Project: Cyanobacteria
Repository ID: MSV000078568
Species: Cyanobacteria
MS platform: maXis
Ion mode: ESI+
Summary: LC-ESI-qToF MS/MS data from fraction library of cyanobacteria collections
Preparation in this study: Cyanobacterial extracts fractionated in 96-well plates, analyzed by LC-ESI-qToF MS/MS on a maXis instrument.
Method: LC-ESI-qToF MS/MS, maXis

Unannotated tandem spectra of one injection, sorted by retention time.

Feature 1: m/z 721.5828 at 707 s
(561.457 100)
(719.187 96)
(685.788 89)
(562.456 81)
(676.589 79)
(195.201 75)
(719.865 74)
(675.594 66)
(448.129 63)
(576.483 63)

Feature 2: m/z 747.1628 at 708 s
(227.069 100)
(709.742 77)
(337.100 42)
(745.219 30)
(611.116 30)
(243.044 29)
(495.817 29)
(502.566 29)
(710.755 29)
(308.303 28)

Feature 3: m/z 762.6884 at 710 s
(639.614 100)
(538.500 87)
(640.618 39)
(539.506 26)
(702.706 24)
(730.717 22)
(642.616 18)
(527.478 12)
(542.508 12)
(641.621 12)

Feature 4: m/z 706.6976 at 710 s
(619.613 100)
(559.561 62)
(620.615 56)
(560.566 33)
(587.569 18)
(621.617 13)
(588.803 9)
(227.067 7)
(561.563 7)
(588.572 6)

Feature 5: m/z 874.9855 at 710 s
(618.693 100)
(602.687 61)
(619.692 39)
(873.051 34)
(227.069 29)
(493.568 24)
(632.715 22)
(494.569 20)
(620.730 17)
(363.112 16)

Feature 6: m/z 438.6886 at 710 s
(371.352 100)
(301.340 64)
(164.033 60)
(353.291 60)
(401.226 53)
(159.044 47)
(373.351 46)
(261.927 43)
(357.324 42)

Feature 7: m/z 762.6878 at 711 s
(639.615 100)
(538.502 81)
(640.618 41)
(702.704 27)
(539.506 26)
(642.616 23)
(730.717 15)
(602.602 15)
(703.710 12)
(542.511 12)

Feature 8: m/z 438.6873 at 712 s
(371.350 100)
(235.117 71)
(133.055 52)
(159.047 52)
(398.426 49)
(421.388 46)
(372.353 45)
(359.130 44)
(177.782 42)
(357.329 42)

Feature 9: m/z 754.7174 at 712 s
(633.638 100)
(559.563 79)
(634.642 35)
(560.567 24)
(587.570 15)
(561.569 10)
(635.643 9)
(588.576 5)
(473.483 3)
(589.571 3)

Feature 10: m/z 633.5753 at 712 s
(363.116 100)
(431.138 63)
(227.068 37)
(159.045 35)
(559.553 25)
(631.765 15)
(560.570 15)
(499.165 14)
(619.606 12)
(227.103 12)

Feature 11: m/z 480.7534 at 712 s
(480.758 100)
(46.917 75)
(478.545 73)
(441.528 71)
(412.355 70)
(302.084 68)
(477.744 67)
(478.491 65)
(343.315 59)
(412.427 59)

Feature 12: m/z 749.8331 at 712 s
(633.638 100)
(559.563 61)
(587.571 16)
(560.562 14)
(634.639 12)
(747.239 11)
(748.246 6)
(667.664 3)
(227.069 3)
(709.751 3)
